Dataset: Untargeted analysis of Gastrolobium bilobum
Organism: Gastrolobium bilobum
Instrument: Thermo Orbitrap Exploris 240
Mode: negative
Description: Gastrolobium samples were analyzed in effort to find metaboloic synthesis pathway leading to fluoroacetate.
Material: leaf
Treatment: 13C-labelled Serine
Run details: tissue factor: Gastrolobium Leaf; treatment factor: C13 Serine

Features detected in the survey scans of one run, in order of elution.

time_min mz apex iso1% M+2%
0.03 227.0598 4.9e4 - -
0.04 202.0692 1.7e5 - -
0.05 265.8510 5.3e4 - -
0.05 316.7392 5.3e4 - -
0.05 227.0551 5.6e4 - -
0.06 68.0016 8.6e4 - -
0.07 231.9164 4.9e4 - -
0.11 93.0079 4.5e5 - -
0.14 93.0078 3.9e5 - -
0.14 540.2718 5.5e4 - -
0.15 317.8304 4.9e4 - -
0.15 205.8397 1.5e5 - -
0.15 207.8367 1.3e5 - -
0.15 226.9785 5.3e4 - -
0.15 129.9363 4.3e5 - -
0.15 326.9034 1.8e5 - -
0.15 386.8413 1.5e5 - -
0.15 248.8872 9.2e4 - -
0.15 182.8966 8.2e4 - -
0.15 275.8797 5.7e4 - -
0.15 340.8366 5.3e4 - -
0.15 248.9602 1.8e5 - -
0.15 593.1229 6.8e4 - -
0.15 101.9414 6.6e4 - -
0.15 147.9270 6.5e4 - -
0.15 147.9470 5.9e4 - -
0.15 130.9365 5.4e4 - -
0.16 586.3743 3.9e5 - -
0.16 335.8911 3.0e5 12 -
0.16 180.9730 1.6e5 - -
0.16 218.9634 1.3e5 - -
0.16 336.8589 1.2e5 - -
0.16 619.3724 1.1e5 40 -
0.16 174.9260 1.1e5 - -
0.16 681.2963 9.0e4 38 -
0.16 367.9063 8.8e4 - -
0.16 385.8735 8.4e4 - -
0.16 383.8804 5.7e4 - -
0.16 65.2653 5.7e4 - -
0.16 58.6057 5.3e4 - -
0.16 145.9498 5.1e4 - -
0.16 543.4419 2.2e5 32 -
0.16 285.9086 1.7e5 - -
0.16 461.1162 1.3e5 32 -
0.16 177.9031 1.3e5 - -
0.16 172.9580 1.2e5 - -
0.16 601.3611 1.1e5 - -
0.16 165.0228 9.0e4 - -
0.16 264.9345 6.9e4 - -
0.16 331.9326 6.8e4 - -
0.16 553.2893 6.8e4 - -
0.16 144.9433 5.5e4 - -
0.16 250.1449 5.9e5 14 -
0.16 129.9758 4.7e5 - -
0.16 339.2330 1.9e5 - -
0.16 489.3955 1.7e5 40 -
0.16 545.2990 1.6e5 38 -
0.16 223.9086 1.3e5 - -
0.16 602.3683 9.6e4 - -
0.16 236.9529 6.1e4 - -
0.16 276.1603 5.6e4 - -
0.16 491.3746 5.1e4 - -
0.16 165.0408 5.1e4 - -
0.16 194.9058 5.8e5 - -
0.16 220.1469 4.6e5 15 -
0.16 171.9469 1.9e5 - -
0.16 273.8912 1.9e5 - -
0.16 316.0175 1.1e5 - -
0.16 195.9058 1.1e5 - -
0.16 630.3869 9.3e4 - -
0.16 146.9225 8.4e4 - -
0.16 599.3810 7.6e4 39 -
0.16 313.0788 7.2e4 - -
0.16 395.1899 7.1e4 - -
0.16 241.0493 7.1e4 - -
0.16 457.2701 7.0e4 - -
0.16 495.2868 6.8e4 - -
0.16 102.9319 6.6e4 - -
0.16 305.0160 6.1e4 - -
0.16 262.9761 5.8e4 - -
0.16 231.9463 5.5e4 - -
0.16 417.2719 5.1e4 - -
0.17 299.9192 5.8e5 15 -
0.17 191.0561 3.0e5 - -
0.17 189.9316 2.0e5 - -
0.17 148.0545 1.5e5 - -
0.17 115.9207 1.3e5 - -
0.17 98.9392 1.2e5 - -
0.17 219.9501 8.1e4 - -
0.17 511.3279 8.0e4 - -
0.17 401.2100 7.1e4 - -
0.17 157.9313 7.0e4 - -
0.17 521.3555 6.8e4 - -
0.17 145.9417 5.8e4 - -
0.17 442.2963 5.7e4 - -
0.17 257.0346 5.9e5 - -
0.17 583.3861 5.5e5 40 11
0.17 603.3772 5.4e5 37 -
0.17 495.3692 2.8e5 35 -
0.17 412.1925 2.4e5 34 -
0.17 117.0193 1.7e5 - -
0.17 277.9079 1.4e5 - -
0.17 264.1605 1.4e5 - -
0.17 564.3438 1.3e5 - -
0.17 338.1612 1.1e5 - -
0.17 63.0440 1.1e5 - -
0.17 540.2716 9.5e4 - -
0.17 148.0502 8.9e4 - -
0.17 259.0302 8.5e4 - -
0.17 285.1166 8.0e4 - -
0.17 87.0087 6.5e4 - -
0.17 199.0070 6.0e4 - -
0.17 290.1973 5.4e4 - -
0.17 580.3393 2.7e5 35 -
0.17 195.1391 2.5e5 - -
0.17 289.1810 2.1e5 - -
0.17 395.2441 2.0e5 - -
0.17 528.0876 1.8e5 - -
0.17 384.1652 1.5e5 - -
0.17 383.1901 1.5e5 - -
0.17 372.3040 1.5e5 - -
0.17 346.1773 1.3e5 - -
0.17 399.3225 1.3e5 - -
0.17 82.9719 1.3e5 - -
0.17 216.0877 1.3e5 - -
0.17 335.1290 1.3e5 - -
0.17 305.1507 1.0e5 - -
0.17 117.9287 9.3e4 - -
0.17 432.3332 9.1e4 - -
0.17 353.2008 8.8e4 - -
0.17 305.2156 8.8e4 - -
0.17 278.1397 8.0e4 - -
0.17 173.0455 7.8e4 - -
0.17 315.8932 7.7e4 - -
0.17 437.2566 7.2e4 - -
0.17 145.9310 6.7e4 - -
0.17 144.9918 5.7e4 - -
0.17 369.2088 5.5e4 - -
0.17 221.1550 5.4e4 - -
0.17 145.0506 5.0e4 - -
0.17 177.0959 4.9e4 - -
0.17 536.9871 5.1e5 21 73
0.17 311.1687 5.1e5 21 -
0.17 325.1844 3.8e5 22 -
0.17 297.1531 2.7e5 23 -
0.17 534.9892 2.5e5 - -
0.17 530.0858 1.7e5 - -
0.17 440.2236 1.6e5 - -
0.17 277.1842 1.6e5 - -
0.17 393.1965 1.5e5 - -
0.17 60.7801 1.4e5 - -
0.17 503.0664 1.3e5 - -
0.17 265.1479 1.2e5 - -
0.17 596.3344 1.2e5 - -
0.17 317.1396 1.2e5 - -
0.17 80.9168 1.1e5 - -
0.17 78.9188 1.1e5 - -
0.17 339.2001 1.1e5 - -
0.17 477.2536 1.1e5 - -
0.17 165.0192 1.0e5 - -
0.17 330.1711 1.0e5 - -
0.17 501.0691 9.9e4 - -
0.17 191.0197 8.4e4 - -
0.17 62.9854 8.1e4 - -
0.17 239.9031 8.0e4 - -
0.17 171.0663 7.5e4 - -
0.17 88.0040 7.3e4 - -
0.17 405.2284 7.2e4 - -
0.17 329.1777 6.8e4 - -
0.17 263.1654 5.8e4 - -
0.17 114.9341 5.4e4 - -
0.17 270.2075 5.4e4 - -
0.17 251.0957 5.0e4 - -
0.18 297.2436 4.9e5 - -
0.18 403.3066 4.0e5 19 -
0.18 80.9748 3.1e5 - -
0.18 393.2779 2.5e5 - -
0.18 410.2911 2.3e5 - -
0.18 683.2621 1.8e5 35 92
0.18 63.9926 1.6e5 - -
0.18 355.1585 1.5e5 - -
0.18 211.1340 1.4e5 - -
0.18 537.2936 1.4e5 30 -
0.18 294.1347 1.3e5 - -
0.18 194.0823 1.1e5 - -
0.18 419.2036 9.3e4 - -
0.18 606.3401 8.0e4 - -
0.18 540.9830 6.1e4 - -
0.18 319.2304 5.1e4 - -
0.18 272.1869 4.9e4 - -
0.18 283.2280 4.9e4 - -
0.18 398.3273 3.5e5 - -
0.18 377.1970 3.2e5 17 57
0.18 443.3133 2.7e5 - -
0.18 397.3074 2.4e5 - -
0.18 355.1766 2.0e5 - -
0.18 386.2828 1.8e5 - -
0.18 269.2122 1.7e5 - -
0.18 395.2918 1.7e5 - -
0.18 433.2837 1.7e5 - -
0.18 308.1502 1.6e5 - -
0.18 400.2625 1.6e5 - -
0.18 457.2638 1.6e5 - -
0.18 396.3121 1.4e5 - -
0.18 235.0725 1.4e5 - -
0.18 341.2331 1.2e5 - -
0.18 435.2814 1.0e5 - -
0.18 280.1556 9.5e4 - -
0.18 446.2218 9.3e4 - -
0.18 353.2699 8.4e4 - -
0.18 187.0976 7.8e4 - -
0.18 395.2759 6.6e4 - -
0.18 395.2075 6.6e4 - -
0.18 297.0473 6.5e4 - -
0.18 158.9755 6.2e4 - -
0.18 457.2257 5.8e4 - -
0.18 301.1807 5.5e4 - -
0.18 427.2815 3.4e5 25 -
0.18 420.2886 2.8e5 - -
0.18 460.3033 2.6e5 - -
0.18 325.1660 2.1e5 21 43
0.18 564.0061 1.9e5 37 50
0.18 499.3643 1.5e5 - -
0.18 413.3024 1.5e5 - -
0.18 562.0082 1.5e5 - -
0.18 376.2624 1.1e5 - -
0.18 259.9550 1.1e5 - -
0.18 422.2864 1.1e5 - -
0.18 195.1027 1.0e5 - -
0.18 325.2385 9.4e4 - -
0.18 179.0463 9.2e4 - -
0.18 364.2860 8.9e4 - -
0.18 283.1188 7.1e4 - -
0.18 317.1760 6.6e4 - -
0.18 261.1132 6.4e4 - -
0.18 231.9464 6.3e4 - -
0.18 425.2538 5.9e4 - -
0.18 458.2890 5.4e4 - -
0.18 273.0981 5.4e4 - -
0.18 157.8721 5.2e4 - -
0.18 267.9529 4.9e4 - -
0.18 415.3180 5.4e5 - -
0.18 418.2733 4.3e5 39 31
0.18 403.2814 1.9e5 - -
0.18 353.1609 1.6e5 - -
0.18 152.0353 1.5e5 - -
0.18 439.3064 1.1e5 33 -
0.18 230.0282 1.0e5 - -
0.18 469.3173 7.8e4 - -
0.18 395.1755 7.6e4 - -
0.18 397.2053 7.3e4 - -
0.18 227.0537 6.9e4 - -
0.18 391.8710 5.6e4 - -
0.18 168.0302 5.1e4 - -
0.18 138.0197 5.7e5 - -
0.18 165.0306 3.4e5 - -
0.18 384.2150 2.3e5 30 -
0.18 281.1396 1.9e5 - -
0.18 439.3793 1.7e5 - -
0.18 220.0980 1.6e5 - -
0.18 313.2748 1.4e5 - -
0.18 347.2441 1.2e5 - -
0.18 280.1191 1.1e5 - -
0.18 485.3486 1.0e5 - -
0.18 399.1842 9.9e4 - -
0.18 385.2351 8.5e4 - -
0.18 338.1357 8.0e4 - -
0.18 426.2867 7.6e4 - -
0.18 249.9423 7.2e4 - -
0.18 275.1654 6.1e4 - -
0.18 371.2803 5.6e4 - -
0.18 185.9474 5.1e4 - -
0.19 421.1421 5.3e5 30 28
0.19 429.2969 5.2e5 24 -
0.19 501.2689 4.7e5 23 -
0.19 295.1552 4.3e5 19 -
0.19 311.1502 3.3e5 - -
0.19 453.3585 2.8e5 28 -
0.19 238.0721 2.3e5 - -
0.19 399.3229 2.1e5 - -
0.19 311.1864 1.7e5 - -
0.19 297.2072 1.5e5 - -
0.19 285.2437 1.5e5 - -
0.19 341.1607 1.4e5 - -
0.19 518.2593 1.3e5 - -
0.19 343.2489 1.3e5 - -
0.19 323.2229 1.2e5 - -
0.19 307.1922 1.1e5 - -
0.19 444.2972 1.1e5 - -
0.19 285.1345 8.9e4 - -
0.19 371.1533 8.6e4 - -
0.19 491.2404 8.4e4 - -
0.19 295.1917 8.4e4 - -
0.19 471.3327 8.3e4 - -
0.19 210.0772 8.1e4 - -
0.19 455.2640 7.4e4 - -
0.19 231.9165 7.3e4 - -
0.19 295.2277 6.7e4 - -
0.19 168.9894 6.4e4 - -
0.19 251.1654 6.3e4 - -
0.19 325.1294 6.2e4 - -
0.19 303.1453 6.0e4 - -
0.19 225.0770 6.0e4 - -
0.19 323.1502 5.7e4 - -
0.19 102.9568 5.7e4 - -
0.19 191.9320 5.4e4 - -
0.19 240.1606 5.7e5 12 -
0.19 425.3274 4.1e5 31 -
0.19 283.1915 3.7e5 20 -
0.19 403.2083 2.7e5 - -
0.19 325.2021 2.4e5 21 -
0.19 337.2018 2.3e5 - -
0.19 179.0098 2.0e5 - -
0.19 269.1758 1.8e5 - -
0.19 329.2337 1.7e5 - -
0.19 394.2194 1.6e5 - -
0.19 400.2709 1.5e5 - -
0.19 321.1386 1.4e5 - -
0.19 281.1758 1.2e5 - -
0.19 371.2443 1.1e5 - -
0.19 376.1877 1.1e5 - -
0.19 327.1814 1.1e5 - -
0.19 267.1604 1.1e5 - -
0.19 380.2806 9.9e4 - -
0.19 323.1868 9.5e4 - -
0.19 434.2149 9.2e4 - -
0.19 405.2050 9.1e4 - -
0.19 297.1708 8.8e4 - -
0.19 443.2772 8.7e4 - -
0.19 442.2812 8.6e4 - -
0.19 333.2076 7.4e4 - -
0.19 457.3167 7.1e4 - -
0.19 351.2182 7.0e4 - -
0.19 335.2234 6.9e4 - -
0.19 353.2332 6.7e4 - -
0.19 169.0506 6.6e4 - -
0.19 317.2124 6.6e4 - -
0.19 443.3012 6.4e4 - -
0.19 307.1554 6.2e4 - -
0.19 342.1657 5.9e4 - -
0.19 371.1708 5.8e4 - -
0.19 369.2647 5.6e4 - -
0.19 327.1451 5.6e4 - -
0.19 357.1554 5.6e4 - -
0.19 467.3378 5.5e4 - -
0.19 495.2959 5.2e4 - -
0.19 335.2362 5.0e4 - -
0.19 539.3101 5.0e4 - -
0.19 430.2270 5.2e5 27 -
0.19 416.3384 4.9e5 24 -
0.19 309.1708 4.8e5 16 -
0.19 432.3333 4.3e5 - -
0.19 309.2073 3.2e5 23 -
0.19 200.1041 2.6e5 - -
0.19 241.1445 2.5e5 14 -
0.19 455.3743 2.3e5 34 -
0.19 255.1603 2.2e5 - -
0.19 418.2199 2.1e5 - -
0.19 121.0295 2.1e5 - -
0.19 417.2612 1.4e5 - -
0.19 401.2660 1.2e5 - -
0.19 422.3045 1.1e5 - -
0.19 499.1717 1.1e5 - -
0.19 257.1396 1.0e5 - -
0.19 283.1553 9.6e4 - -
0.19 487.2491 8.6e4 - -
0.19 401.2300 8.4e4 - -
0.19 376.2336 7.7e4 - -
0.19 384.2759 7.6e4 - -
0.19 357.2287 7.2e4 - -
0.19 369.3013 6.9e4 - -
0.19 225.1498 6.7e4 - -
0.19 301.2024 6.3e4 - -
0.19 355.2492 5.7e4 - -
0.19 335.1545 5.4e4 - -
0.19 391.2006 5.2e4 - -
0.19 446.3125 5.9e5 - -
0.19 320.1829 5.9e5 17 -
0.19 274.1772 5.0e5 13 -
0.19 433.3279 4.6e5 24 -
0.19 449.3238 4.0e5 - -
0.19 299.1500 3.5e5 16 -
0.19 209.1547 3.4e5 - -
0.19 476.2980 2.7e5 18 -
0.19 427.3432 2.4e5 28 -
0.19 310.1541 1.7e5 - -
0.19 406.3097 1.6e5 - -
0.19 257.2123 1.2e5 - -
0.19 203.1036 9.8e4 - -
0.19 199.0613 9.7e4 - -
0.19 241.0392 9.2e4 - -
0.19 447.1660 8.9e4 - -
0.19 287.0446 8.8e4 - -
0.19 312.1529 7.1e4 - -
0.19 197.0204 6.6e4 - -
0.19 267.1240 6.1e4 - -
0.19 224.0565 5.4e4 - -
0.20 165.0557 5.0e5 - -
0.20 99.0199 2.5e5 - -
0.20 436.2836 2.1e5 25 29
